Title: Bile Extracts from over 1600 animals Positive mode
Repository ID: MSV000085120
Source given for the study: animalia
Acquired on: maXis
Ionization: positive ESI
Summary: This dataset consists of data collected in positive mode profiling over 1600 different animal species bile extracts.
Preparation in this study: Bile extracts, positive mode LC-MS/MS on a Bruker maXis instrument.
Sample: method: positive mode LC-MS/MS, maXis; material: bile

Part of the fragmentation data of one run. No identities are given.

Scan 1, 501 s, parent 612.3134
612.3109(0.20), 583.3113(0.03), 569.2787(0.03), 568.2534(0.13), 567.2720(0.31), 567.1290(0.05), 566.2695(1.00), 566.1461(0.08), 461.3026(0.03), 417.2671(0.05), 416.2624(0.15), 416.2244(0.04), 415.2531(0.48), 415.1725(0.07), 413.2894(0.06), 413.2621(0.05), 362.8422(0.03), 339.2169(0.03), 336.9232(0.05), 285.0120(0.04), 284.2719(0.07), 283.2635(0.13), 226.9500(0.04), 225.1033(0.09), 223.1291(0.03), 200.9471(0.12), 174.9572(0.05), 164.9258(0.03), 135.1121(0.04), 135.0100(0.03)

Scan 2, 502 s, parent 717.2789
717.2772(0.98), 569.2579(0.02), 568.2698(0.09), 567.2730(0.36), 567.1383(0.01), 566.2676(1.00), 416.2628(0.04), 415.2604(0.19), 405.1639(0.02), 404.1617(0.03), 184.0722(0.05)

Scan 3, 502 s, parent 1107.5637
911.3583(0.02), 839.6756(0.02), 808.5679(0.02), 782.5520(0.02), 771.9723(0.01), 753.6159(0.02), 725.5354(0.02), 721.2639(0.02), 720.2944(0.02), 720.2473(0.05), 719.2863(0.20), 719.1794(0.02), 719.1204(0.02), 719.0855(0.03), 718.2862(0.38), 718.1953(0.07), 718.1375(0.03), 717.2785(1.00), 694.4993(0.02), 589.2239(0.03), 588.2399(0.03), 588.2079(0.02), 567.2664(0.04), 566.2504(0.05), 522.9795(0.02), 415.2585(0.04), 332.0158(0.01), 226.9468(0.01), 161.1248(0.02)

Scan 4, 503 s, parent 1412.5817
1298.8624(0.04), 834.5870(0.04), 809.6031(0.04), 808.5876(0.07), 808.5457(0.04), 753.5645(0.05), 720.2844(0.10), 719.2742(0.23), 718.2723(0.46), 717.5828(0.03), 717.2826(1.00), 717.0890(0.03), 566.2475(0.03), 415.2600(0.04), 413.2515(0.05), 226.9456(0.04), 184.0715(0.08), 135.0018(0.03)

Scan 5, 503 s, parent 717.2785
717.2778(0.90), 715.2827(0.01), 643.3803(0.01), 606.1561(0.02), 569.2684(0.01), 568.2742(0.10), 567.2725(0.37), 567.1951(0.06), 567.1250(0.02), 566.2673(1.00), 566.1741(0.12), 482.1830(0.02), 454.1676(0.02), 454.1340(0.01), 417.2806(0.01), 416.2601(0.04), 415.2578(0.23), 413.2708(0.02), 404.1557(0.02), 404.1093(0.01), 244.9678(0.01), 216.9230(0.02), 200.9563(0.01), 185.0593(0.01), 184.0703(0.17), 135.0052(0.02)

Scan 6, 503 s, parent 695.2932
693.4949(0.03), 528.2640(0.06), 527.2770(0.22), 526.2725(1.00), 526.1295(0.03), 525.9965(0.03), 470.2190(0.04), 415.1519(0.03), 414.2644(0.06), 414.1552(0.16), 413.2559(0.08), 394.2729(0.17), 393.2723(0.56), 393.2078(0.07), 393.1581(0.04), 382.1758(0.10), 363.2579(0.08), 360.3131(0.04), 358.0841(0.06), 339.3226(0.06), 337.1869(0.03), 337.1046(0.03), 327.1190(0.04), 326.1222(0.12), 301.1438(0.06), 281.1602(0.06), 231.1723(0.09), 226.9531(0.12), 216.9225(0.10), 200.9538(0.03), 184.0716(0.04), 176.1130(0.04), 176.0688(0.06), 175.1111(0.10), 174.9501(0.05), 158.9604(0.04)

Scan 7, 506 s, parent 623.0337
623.0317(0.81), 602.0220(0.06), 559.0153(0.07), 558.0046(0.34), 540.9990(0.09), 540.0034(1.00), 477.9867(0.59), 475.9935(0.15), 457.9835(0.07), 457.9573(0.06), 455.9812(0.27), 416.9566(0.11), 415.9687(0.11), 413.9726(0.16), 413.2739(0.05), 394.9738(0.06), 393.9738(0.24), 391.9817(0.08), 371.9794(0.05), 353.9548(0.06), 351.9558(0.10), 334.9500(0.07), 333.9424(0.07), 331.9489(0.19), 329.9631(0.07), 299.1895(0.08), 292.9174(0.10), 290.9258(0.08), 290.0052(0.07), 289.9436(0.13), 269.9391(0.05), 267.9541(0.06), 264.2686(0.07), 231.1702(0.06), 216.9240(0.06), 186.9646(0.06)

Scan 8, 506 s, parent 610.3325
610.3313(1.00), 566.2672(0.01), 564.3837(0.01), 498.2100(0.02), 498.1751(0.01), 461.3020(0.01), 460.3299(0.07), 460.2832(0.02), 459.3207(0.21), 459.1543(0.01), 457.2230(0.01), 416.2679(0.01), 413.2830(0.01), 404.1636(0.01), 383.1906(0.01), 382.1710(0.02), 347.2029(0.01), 333.1953(0.01), 284.2371(0.01), 283.2623(0.02), 270.9720(0.01), 240.9128(0.01), 231.1735(0.08), 231.1095(0.01), 230.0497(0.01), 227.0651(0.02), 200.9457(0.07), 175.1080(0.02), 162.0945(0.01), 161.0950(0.03), 135.0073(0.01)

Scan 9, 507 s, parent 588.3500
439.3384(0.03), 438.3395(0.12), 438.2752(0.01), 437.3398(0.41), 437.2115(0.01), 384.1723(0.02), 384.1518(0.02), 383.1879(0.07), 382.1807(0.26), 370.1855(0.02), 327.2232(0.03), 326.2163(0.22), 326.1483(0.02), 325.2135(0.85), 272.1939(0.02), 271.0548(0.02), 270.0626(0.04), 249.1853(0.02), 232.1762(0.12), 231.1734(1.00), 221.1811(0.01), 220.1698(0.02), 219.1741(0.23), 214.0882(0.02), 213.0885(0.11), 175.1112(0.22), 165.0133(0.01), 164.0201(0.01), 162.0993(0.05), 161.0947(0.37), 149.1004(0.02), 147.1138(0.01), 147.0865(0.01), 135.0044(0.01), 119.0474(0.03), 105.0706(0.01)

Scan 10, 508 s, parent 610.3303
610.3336(1.00), 608.2792(0.01), 594.4469(0.01), 500.3707(0.01), 498.2178(0.01), 461.3242(0.01), 460.3213(0.10), 459.3246(0.27), 459.1892(0.01), 413.2668(0.01), 404.1580(0.01), 383.1955(0.01), 382.1741(0.02), 347.1865(0.01), 336.9283(0.01), 284.2624(0.01), 283.2716(0.01), 270.9842(0.01), 233.1733(0.01), 231.1737(0.03), 227.0643(0.02), 200.9528(0.04), 200.9139(0.01), 161.0952(0.01)

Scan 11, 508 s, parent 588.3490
439.3437(0.02), 438.3417(0.09), 438.2586(0.02), 437.3365(0.30), 383.1867(0.07), 382.1790(0.24), 382.1127(0.02), 382.0709(0.02), 370.1824(0.02), 327.2177(0.04), 326.2171(0.20), 326.1550(0.02), 325.2153(0.99), 272.2001(0.02), 270.0627(0.03), 255.1463(0.02), 249.1827(0.02), 233.1807(0.03), 232.1784(0.22), 231.1730(1.00), 220.1739(0.03), 219.1730(0.22), 214.0927(0.02), 213.0910(0.12), 198.1243(0.02), 176.1113(0.03), 175.1102(0.19), 164.0168(0.03), 162.0995(0.06), 161.0945(0.39), 160.0826(0.02), 149.0936(0.02), 147.1143(0.02), 137.0582(0.03), 119.0451(0.02), 107.0466(0.02)

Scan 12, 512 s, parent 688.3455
688.3441(1.00), 576.2211(0.03), 558.7670(0.02), 539.3419(0.04), 539.3082(0.04), 538.3351(0.18), 538.2722(0.03), 538.2144(0.02), 537.3353(0.52), 536.4129(0.02), 512.2048(0.03), 482.2782(0.02), 481.2658(0.02), 413.2626(0.05), 404.1453(0.02), 392.1639(0.02), 352.2461(0.02), 307.1537(0.02), 302.1449(0.02), 301.1378(0.02), 297.1590(0.02), 296.2592(0.02), 248.8749(0.02), 244.9747(0.02), 226.9445(0.04), 218.9052(0.02), 216.9124(0.03), 216.8490(0.02), 213.1157(0.03), 200.9471(0.02), 197.9997(0.02), 184.8798(0.04), 158.9558(0.02), 134.9938(0.02)

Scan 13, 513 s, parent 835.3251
835.3203(0.05), 778.6118(0.01), 776.5897(0.01), 775.5239(0.01), 654.6277(0.01), 652.5982(0.01), 652.5648(0.01), 651.5288(0.01), 457.1416(0.01), 456.1481(0.05), 455.1494(0.09), 454.1460(0.31), 453.1423(0.01), 441.2973(0.02), 413.2698(0.02), 406.1614(0.07), 405.1665(0.27), 404.1634(1.00), 184.0722(0.09), 146.9796(0.01)

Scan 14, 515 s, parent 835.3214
835.3332(0.21), 833.7186(0.04), 833.5993(0.04), 832.6697(0.05), 832.6133(0.05), 778.6027(0.13), 778.5284(0.04), 776.5690(0.09), 776.5254(0.08), 775.4989(0.08), 653.6137(0.04), 652.5637(0.05), 652.5269(0.04), 651.5516(0.06), 651.5003(0.04), 649.4872(0.05), 629.5573(0.05), 456.1365(0.05), 455.1637(0.07), 455.1241(0.05), 454.1472(0.44), 442.2923(0.09), 441.2885(0.08), 441.2366(0.04), 414.2707(0.05), 413.2606(0.13), 406.1623(0.05), 405.1676(0.18), 405.1118(0.05), 404.1644(1.00), 362.9197(0.07), 336.9363(0.05), 226.9536(0.09), 226.9321(0.06), 184.0714(0.91), 146.9835(0.11)

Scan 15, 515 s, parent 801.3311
801.3380(0.11), 747.4592(0.01), 745.4854(0.02), 621.5019(0.04), 621.4423(0.03), 571.3367(0.01), 557.2107(0.02), 557.1627(0.04), 556.1643(0.08), 556.0486(0.01), 555.1725(0.24), 504.2515(0.01), 483.0773(0.01), 454.2901(0.01), 422.1839(0.02), 414.2667(0.05), 413.2629(0.25), 404.1669(0.05), 403.2374(0.01), 355.0697(0.01), 339.2787(0.02), 336.8889(0.01), 301.1401(0.02), 270.9790(0.02), 266.9966(0.01), 226.9529(0.03), 216.9202(0.02), 200.9500(0.04), 190.9242(0.01), 189.0019(0.01), 185.0714(0.08), 184.0720(1.00), 184.0061(0.02), 149.1330(0.01), 146.9751(0.04), 124.9913(0.02)

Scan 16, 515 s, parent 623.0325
623.0353(1.00), 558.0176(0.36), 541.0067(0.14), 540.0020(0.95), 477.9936(0.50), 477.9187(0.08), 476.9907(0.06), 475.9880(0.24), 457.9790(0.06), 455.9762(0.24), 455.9287(0.13), 415.9734(0.23), 413.9713(0.26), 411.9796(0.06), 395.9622(0.08), 393.9689(0.36), 373.9729(0.06), 371.9638(0.08), 353.9621(0.10), 352.9308(0.10), 351.9592(0.14), 334.9257(0.08), 332.9447(0.06), 331.9590(0.16), 331.9291(0.11), 309.9494(0.06), 291.9133(0.06), 289.9303(0.10), 287.9470(0.07), 269.9346(0.07), 252.8755(0.06), 226.9499(0.15), 216.9265(0.15), 204.9758(0.06), 200.9545(0.08), 125.9885(0.10)

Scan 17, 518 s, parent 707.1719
707.1724(0.29), 567.5173(0.02), 566.5428(0.04), 565.5626(0.04), 565.5211(0.02), 382.1781(0.02), 359.9854(0.02), 309.3099(0.03), 270.9590(0.02), 260.9448(0.02), 252.8726(0.02), 234.9177(0.02), 232.9085(0.04), 231.1749(0.05), 226.9473(0.05), 218.9150(0.04), 216.9192(0.03), 200.9475(0.07), 198.9569(0.03), 196.8537(0.02), 186.0638(0.04), 185.0731(0.09), 184.0720(1.00), 184.0257(0.02), 174.9526(0.03), 158.9648(0.06), 141.1240(0.02), 135.0035(0.05), 124.9928(0.03), 117.0636(0.02)

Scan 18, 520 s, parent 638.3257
638.3276(1.00), 599.1923(0.01), 528.3367(0.01), 527.2125(0.01), 526.1953(0.02), 505.3161(0.01), 489.3203(0.02), 489.2214(0.01), 488.3208(0.15), 488.1787(0.01), 487.3156(0.41), 487.1877(0.01), 404.1585(0.02), 375.1763(0.01), 320.0917(0.01), 312.2945(0.01), 311.2886(0.02), 311.2401(0.01), 301.1353(0.01), 284.2696(0.01), 283.2679(0.02), 269.1468(0.01), 264.2164(0.01), 242.8460(0.01), 226.9507(0.01), 200.9439(0.01)

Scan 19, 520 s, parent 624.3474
624.3478(1.00), 622.3375(0.04), 622.0287(0.75), 621.9028(0.04), 621.8454(0.02), 558.0229(0.05), 541.0081(0.02), 540.0107(0.15), 539.8973(0.01), 512.2255(0.01), 493.9951(0.01), 477.9825(0.07), 476.0029(0.05), 475.3497(0.02), 474.3435(0.10), 473.3372(0.27), 473.2412(0.01), 457.9948(0.02), 455.9837(0.03), 415.9730(0.03), 413.9663(0.02), 404.1659(0.02), 395.9619(0.01), 393.9650(0.04), 361.2163(0.01), 351.9702(0.02), 333.9523(0.01), 331.9546(0.02), 331.9262(0.01), 287.9279(0.01), 269.9335(0.01), 267.9431(0.01), 226.9486(0.01), 216.9189(0.01), 182.9614(0.01), 168.0058(0.01)

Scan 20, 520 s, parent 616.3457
475.9878(0.02), 467.3382(0.05), 466.3384(0.31), 465.3347(1.00), 465.1890(0.02), 449.3340(0.02), 448.3357(0.03), 447.3263(0.16), 395.2569(0.02), 382.1843(0.02), 377.2458(0.02), 354.2199(0.03), 353.2116(0.17), 353.1754(0.05), 353.1331(0.02), 335.1838(0.02), 290.2149(0.02), 248.1704(0.06), 247.1672(0.22), 247.1298(0.05), 241.0897(0.02), 232.1791(0.05), 231.1731(0.45), 231.1266(0.03), 220.1624(0.03), 219.1751(0.12), 218.9331(0.02), 216.9250(0.05), 184.8861(0.02), 177.0866(0.02), 176.1133(0.02), 175.1098(0.10), 162.0952(0.08), 161.0935(0.22), 158.9624(0.03), 132.9927(0.02)

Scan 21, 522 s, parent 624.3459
624.3475(0.37), 622.3442(0.02), 622.0272(1.00), 558.0112(0.08), 541.0145(0.03), 540.9636(0.02), 540.0047(0.18), 539.9434(0.03), 478.9820(0.03), 477.9856(0.11), 477.9229(0.02), 476.9955(0.02), 475.9963(0.06), 474.3414(0.05), 473.3344(0.08), 457.9833(0.03), 455.9798(0.05), 415.9770(0.05), 413.9724(0.03), 404.1619(0.02), 395.9584(0.02), 393.9790(0.06), 373.9539(0.02), 354.9528(0.02), 352.9496(0.02), 351.9546(0.02), 331.9560(0.03), 289.9498(0.03), 287.9504(0.02), 274.9337(0.02), 269.9327(0.03), 247.9272(0.03), 246.9238(0.02), 226.9504(0.04), 216.9166(0.02), 158.9601(0.02)

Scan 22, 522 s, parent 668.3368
666.6268(0.08), 666.3474(0.08), 611.3343(0.06), 521.3367(0.14), 518.2458(0.07), 517.2537(0.19), 515.2292(0.10), 424.1735(0.08), 423.1740(0.28), 422.1722(0.98), 420.2656(0.08), 419.2544(0.10), 405.1729(0.17), 405.1038(0.15), 404.1633(0.63), 404.1053(0.12), 403.1337(0.09), 312.2929(0.14), 311.2983(0.53), 311.2496(0.09), 283.1727(0.08), 270.9808(0.13), 270.1483(0.12), 269.1497(1.00), 269.0923(0.09), 237.1557(0.09), 234.1396(0.10), 232.1665(0.08), 231.1706(0.24), 226.9437(0.09), 200.9533(0.29), 192.9249(0.09), 175.1017(0.10), 161.0892(0.07), 158.9525(0.06), 134.9983(0.13)

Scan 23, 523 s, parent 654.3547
654.3571(0.20), 652.3401(0.19), 652.2509(0.02), 652.1821(0.01), 625.3544(0.02), 625.3057(0.01), 624.3333(0.13), 624.2683(0.02), 623.3344(0.43), 623.1738(0.02), 622.3313(1.00), 622.1637(0.03), 510.2015(0.01), 504.3531(0.01), 503.3489(0.02), 473.3290(0.02), 472.3262(0.08), 471.3221(0.24), 471.1906(0.01), 423.1751(0.01), 422.1794(0.03), 406.1535(0.01), 405.1701(0.04), 404.1643(0.16), 404.0491(0.01), 269.1486(0.01), 244.9799(0.01), 200.9256(0.01)

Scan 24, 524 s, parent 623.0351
623.0320(0.95), 621.4122(0.15), 602.0313(0.14), 559.0209(0.10), 558.0186(0.35), 557.8481(0.11), 540.9970(0.17), 540.0062(1.00), 520.0016(0.11), 478.9789(0.09), 477.9910(0.63), 475.9950(0.41), 475.9583(0.12), 474.3493(0.14), 473.3418(0.25), 455.9896(0.30), 415.9756(0.15), 413.9767(0.16), 411.9802(0.13), 395.9691(0.23), 393.9695(0.42), 373.9665(0.12), 371.9480(0.10), 353.9586(0.11), 351.9596(0.26), 346.2344(0.17), 332.9546(0.10), 331.9357(0.09), 311.9487(0.15), 289.9416(0.15), 289.8980(0.09), 246.9189(0.11), 226.9486(0.19), 218.9098(0.12), 216.9188(0.15), 158.9640(0.10)

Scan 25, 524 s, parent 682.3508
682.3505(0.22), 654.3396(0.02), 653.3405(0.07), 652.3401(0.17), 531.3446(0.01), 502.3346(0.01), 501.3321(0.03), 407.1688(0.01), 406.1618(0.07), 405.1665(0.25), 404.1627(1.00), 271.1655(0.02)

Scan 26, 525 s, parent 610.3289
610.3258(1.00), 460.3171(0.13), 459.3295(0.28), 459.2261(0.07), 363.9470(0.08), 284.2796(0.05), 283.2665(0.18), 283.2165(0.06), 270.9709(0.07), 200.9507(0.41), 200.9051(0.07), 153.0411(0.06), 134.9984(0.07), 132.9688(0.06)

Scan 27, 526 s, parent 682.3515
682.3511(0.17), 654.3324(0.02), 653.3482(0.07), 652.3414(0.13), 501.3326(0.03), 406.1609(0.08), 405.1658(0.25), 404.1625(1.00), 403.9958(0.01), 271.1616(0.02), 226.9497(0.01)

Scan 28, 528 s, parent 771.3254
771.3264(1.00), 769.7148(0.02), 769.4307(0.02), 725.2911(0.03), 700.2515(0.03), 659.2158(0.03), 631.1533(0.03), 630.1509(0.05), 630.1091(0.03), 629.1552(0.14), 627.5397(0.02), 624.3242(0.03), 623.3334(0.10), 622.3295(0.36), 621.3042(0.02), 620.3190(0.08), 550.2565(0.02), 508.1610(0.02), 471.3384(0.04), 471.3141(0.03), 404.1679(0.03), 362.9308(0.03), 362.8849(0.02), 341.2687(0.02), 271.1616(0.02), 231.1756(0.02), 227.9588(0.03), 226.9526(0.12), 200.9481(0.02), 200.9174(0.02), 195.0004(0.02), 185.0750(0.02), 184.0717(0.31), 174.9530(0.02), 158.9616(0.04), 109.0989(0.02)

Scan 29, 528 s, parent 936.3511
936.3515(1.00), 934.5834(0.11), 809.5857(0.09), 808.5495(0.08), 787.3157(0.06), 786.3485(0.08), 785.3600(0.13), 785.2761(0.08), 644.2628(0.05), 626.5106(0.07), 625.4697(0.06), 603.5405(0.05), 557.1808(0.10), 557.1356(0.09), 556.1813(0.38), 556.1135(0.12), 556.0643(0.06), 555.1741(0.96), 473.3479(0.06), 471.3060(0.13), 461.2680(0.06), 430.9089(0.15), 405.1694(0.08), 404.9201(0.08), 404.1595(0.10), 362.9194(0.06), 326.8960(0.11), 325.2093(0.05), 305.9743(0.08), 300.8806(0.07), 244.9787(0.05), 226.9507(0.28), 216.9160(0.05), 200.9495(0.19), 184.9039(0.05), 134.9961(0.07)

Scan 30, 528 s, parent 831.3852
831.3952(0.11), 787.3514(0.07), 787.3129(0.10), 786.3171(0.09), 785.3415(0.37), 785.1351(0.05), 775.5355(0.06), 775.3172(0.23), 774.3441(0.38), 773.3452(0.74), 773.2336(0.22), 773.1205(0.06), 771.5098(0.07), 771.3401(0.08), 647.5015(0.13), 646.2997(0.07), 645.3109(0.07), 644.3197(0.09), 627.9000(0.06), 622.3395(0.11), 472.3313(0.12), 471.3177(0.33), 420.9074(0.06), 404.1669(0.08), 352.9072(0.07), 352.8614(0.06), 282.2761(0.05), 228.1481(0.06), 226.9489(0.30), 216.9222(0.18), 185.0794(0.11), 184.0710(1.00), 158.9655(0.06), 146.9734(0.18), 146.9511(0.07), 141.0481(0.05)

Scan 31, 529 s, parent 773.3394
773.3405(1.00), 771.3264(0.01), 661.2190(0.01), 625.3392(0.01), 624.3336(0.06), 623.3343(0.18), 622.3311(0.45), 472.3211(0.02), 471.3218(0.04), 404.1645(0.01)

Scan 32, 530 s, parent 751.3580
601.3569(0.02), 600.3508(0.04), 585.3442(0.02), 584.3400(0.13), 583.3403(0.41), 582.3364(1.00), 489.2308(0.01), 488.2246(0.05), 472.2121(0.01), 471.2156(0.05), 470.2115(0.17), 451.3448(0.03), 450.3426(0.19), 449.3391(0.61), 384.1777(0.02), 383.1825(0.06), 382.1800(0.22), 376.1016(0.02), 358.0853(0.04), 337.2132(0.05), 232.1773(0.03), 231.1732(0.16), 175.1046(0.01), 161.0941(0.04)

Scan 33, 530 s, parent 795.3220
646.3136(0.01), 645.3156(0.05), 644.3135(0.10), 623.3384(0.04), 623.2614(0.01), 622.3333(0.09), 583.3497(0.01), 582.3437(0.03), 473.3247(0.05), 472.3244(0.33), 471.3202(1.00), 449.3390(0.01), 184.0720(0.01)

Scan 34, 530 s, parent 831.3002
785.3257(0.02), 776.3248(0.03), 776.2637(0.02), 775.3457(0.19), 775.2169(0.04), 774.3391(0.51), 774.2141(0.07), 774.1552(0.03), 773.3401(1.00), 773.1948(0.11), 773.1379(0.03), 645.4658(0.03), 645.2974(0.06), 644.3231(0.09), 644.2147(0.03), 624.2931(0.02), 623.3427(0.08), 622.3284(0.27), 622.2556(0.06), 582.3511(0.02), 473.3401(0.02), 472.3177(0.13), 472.2226(0.02), 471.3200(0.42), 404.1621(0.03), 384.1728(0.03), 383.1844(0.07), 382.1836(0.22), 232.1756(0.03), 231.1715(0.08), 222.0013(0.02), 184.0710(0.15), 184.0458(0.04), 175.1120(0.04), 161.0946(0.03), 146.9742(0.03)

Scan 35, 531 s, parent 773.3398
773.3402(1.00), 661.2202(0.01), 625.3358(0.01), 624.3346(0.05), 623.3344(0.21), 622.3320(0.50), 472.3230(0.02), 471.3214(0.06), 404.1656(0.01)

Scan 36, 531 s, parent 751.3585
601.3503(0.01), 600.3491(0.02), 585.3398(0.03), 584.3407(0.11), 583.3408(0.40), 583.1373(0.01), 582.3372(1.00), 570.5202(0.01), 489.2287(0.02), 488.2189(0.04), 472.2102(0.02), 471.2176(0.05), 470.2141(0.18), 451.3449(0.04), 450.3408(0.20), 449.3380(0.64), 384.1771(0.02), 383.1862(0.05), 382.1807(0.25), 382.0935(0.01), 376.0996(0.03), 358.0862(0.05), 338.2198(0.01), 337.2160(0.04), 270.0573(0.02), 232.1747(0.03), 231.1736(0.14), 175.1109(0.02), 161.0951(0.05)

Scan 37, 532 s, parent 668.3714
668.3732(0.18), 625.3375(0.02), 624.3321(0.13), 623.3339(0.37), 622.3302(1.00), 583.2394(0.01), 517.3504(0.01), 472.3249(0.04), 471.3219(0.18), 311.2826(0.01)

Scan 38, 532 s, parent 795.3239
668.3582(0.01), 646.3047(0.03), 645.3289(0.03), 644.3110(0.11), 624.3331(0.01), 623.3230(0.04), 622.3248(0.08), 582.3349(0.03), 474.3234(0.01), 473.3321(0.09), 473.2866(0.02), 472.3236(0.29), 472.2296(0.02), 471.3205(1.00), 471.1825(0.03), 471.1121(0.01), 450.3441(0.02), 420.8782(0.01), 270.9764(0.01), 231.1541(0.01), 226.9517(0.02), 200.9483(0.02), 184.0719(0.04), 153.1337(0.01), 146.9802(0.01), 135.0041(0.01)

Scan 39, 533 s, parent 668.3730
668.3745(0.18), 625.3412(0.02), 624.3333(0.11), 623.3350(0.38), 623.1707(0.01), 622.3322(1.00), 622.1638(0.02), 517.3690(0.01), 472.3247(0.05), 471.3216(0.20), 312.3059(0.01), 311.2889(0.02), 200.9530(0.01), 135.0000(0.01)

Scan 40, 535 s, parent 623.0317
623.0343(1.00), 602.0184(0.10), 559.0243(0.10), 558.0093(0.60), 557.9216(0.11), 542.0060(0.12), 541.0031(0.30), 540.0045(0.98), 539.9247(0.20), 539.8562(0.13), 477.9908(0.68), 477.9252(0.12), 475.9917(0.21), 473.3284(0.15), 455.9917(0.30), 416.9619(0.09), 415.9675(0.28), 413.9816(0.26), 411.9806(0.10), 404.1686(0.19), 396.9484(0.09), 395.9654(0.16), 393.9712(0.39), 373.9628(0.13), 331.9498(0.12), 329.9577(0.10), 290.9287(0.12), 289.9429(0.11), 284.8134(0.10), 247.9053(0.12), 245.9248(0.12), 226.9515(0.35), 216.9245(0.38), 191.9666(0.09), 168.0031(0.14), 158.9660(0.22)
